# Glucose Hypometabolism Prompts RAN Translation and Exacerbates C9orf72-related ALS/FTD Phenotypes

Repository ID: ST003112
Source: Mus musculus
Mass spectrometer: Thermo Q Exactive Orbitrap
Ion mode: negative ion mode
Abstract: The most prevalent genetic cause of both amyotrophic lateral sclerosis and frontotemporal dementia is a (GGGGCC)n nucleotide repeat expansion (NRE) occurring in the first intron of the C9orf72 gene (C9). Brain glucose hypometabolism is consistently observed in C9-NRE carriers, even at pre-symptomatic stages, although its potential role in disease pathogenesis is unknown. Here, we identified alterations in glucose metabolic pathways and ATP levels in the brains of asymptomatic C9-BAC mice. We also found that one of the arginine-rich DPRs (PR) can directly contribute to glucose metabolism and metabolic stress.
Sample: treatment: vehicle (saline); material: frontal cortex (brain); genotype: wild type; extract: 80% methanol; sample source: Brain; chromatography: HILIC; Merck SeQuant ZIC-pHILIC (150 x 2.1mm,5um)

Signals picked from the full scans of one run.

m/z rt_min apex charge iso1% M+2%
127.997 3.69 1.9e4 - - -
125.035 3.71 1.3e5 - - -
304.078 3.71 4.0e4 - - -
186.113 3.71 2.9e4 - - -
141.011 3.71 1.8e4 - - -
133.052 3.73 2.1e4 - - -
174.023 3.76 2.1e4 - - -
112.982 3.78 7.7e4 - - -
276.931 3.82 3.1e4 - - -
339.927 3.82 1.8e4 - - -
128.040 3.85 2.6e4 - - -
205.035 3.87 3.9e4 - - -
165.030 3.87 1.8e4 - - -
189.113 3.89 4.2e4 - - -
125.900 3.89 2.8e4 - - -
139.087 3.91 2.4e4 - - -
171.012 3.94 8.7e4 1 10 -
119.069 3.94 2.0e4 - - -
119.030 3.96 2.7e4 - - -
98.949 3.96 2.7e4 - - -
128.030 3.98 2.5e4 - - -
308.100 4.00 2.3e4 - - -
144.975 4.00 1.8e4 - - -
129.030 4.03 9.9e4 - - -
164.035 4.03 6.6e4 - - -
188.986 4.03 6.5e4 - - -
248.079 4.03 2.2e4 - - -
173.118 4.05 2.5e4 - - -
236.092 4.07 2.2e4 - - -
113.018 4.07 2.0e4 - - -
159.066 4.10 1.4e5 1 9 -
202.108 4.10 2.5e4 - - -
119.030 4.12 3.0e4 - - -
87.020 4.16 7.0e4 - - -
112.982 4.19 2.7e4 - - -
206.082 4.19 2.2e4 - - -
128.040 4.21 2.5e4 - - -
118.041 4.25 1.8e4 - - -
128.030 4.30 2.4e4 - - -
141.011 4.30 1.9e4 - - -
185.082 4.41 7.5e4 - - -
168.999 4.43 3.1e4 - - -
222.026 4.43 2.6e4 - - -
112.982 4.43 2.4e4 - - -
232.979 4.43 1.9e4 - - -
261.134 4.52 1.6e5 1 15 -
166.051 4.52 1.5e5 - - -
128.040 4.55 2.4e4 - - -
161.064 4.57 2.8e4 - - -
287.088 4.59 1.6e5 1 12 -
290.063 4.59 4.9e4 - - -
122.072 4.59 3.8e4 - - -
195.855 4.59 2.3e4 - - -
265.041 4.59 2.1e4 - - -
112.982 4.59 1.9e4 - - -
227.067 4.61 2.2e5 1 14 -
263.044 4.61 5.5e4 - - -
113.035 4.64 6.0e4 - - -
111.015 4.64 2.1e4 - - -
172.098 4.66 3.7e4 - - -
168.836 4.68 1.3e5 - - -
111.050 4.68 2.3e4 - - -
170.833 4.70 1.9e5 1 6 52
193.023 4.70 6.4e4 - - -
151.012 4.70 4.3e4 - - -
197.852 4.70 2.6e4 - - -
133.992 4.73 4.5e4 - - -
147.946 4.75 4.4e4 - - -
112.017 4.75 4.1e4 - - -
119.000 4.75 2.2e4 - - -
295.068 4.75 2.1e4 - - -
203.092 4.77 7.1e4 - - -
111.016 4.77 3.9e4 - - -
119.030 4.77 3.1e4 - - -
128.030 4.77 2.5e4 - - -
205.071 4.79 5.5e4 - - -
192.066 4.79 4.6e4 - - -
174.828 4.79 4.1e4 - - -
162.077 4.79 2.0e4 - - -
128.040 4.82 2.6e4 - - -
114.936 4.84 9.7e4 - - -
315.106 4.84 5.2e4 - - -
147.066 4.84 5.1e4 - - -
277.110 4.84 3.7e4 - - -
83.050 4.84 2.7e4 - - -
220.065 4.88 2.0e4 - - -
159.102 4.93 1.1e5 1 11 -
149.944 4.95 2.0e4 - - -
125.900 4.97 4.9e4 - - -
128.030 4.97 2.4e4 - - -
262.955 5.01 1.9e4 - - -
142.957 5.03 6.8e4 - - -
128.040 5.03 2.7e4 - - -
283.028 5.03 2.4e4 - - -
388.073 5.03 2.2e4 - - -
205.035 5.06 2.7e4 - - -
530.043 5.06 2.2e4 - - -
144.954 5.06 2.1e4 - - -
175.061 5.06 2.1e4 - - -
466.050 5.08 2.5e4 - - -
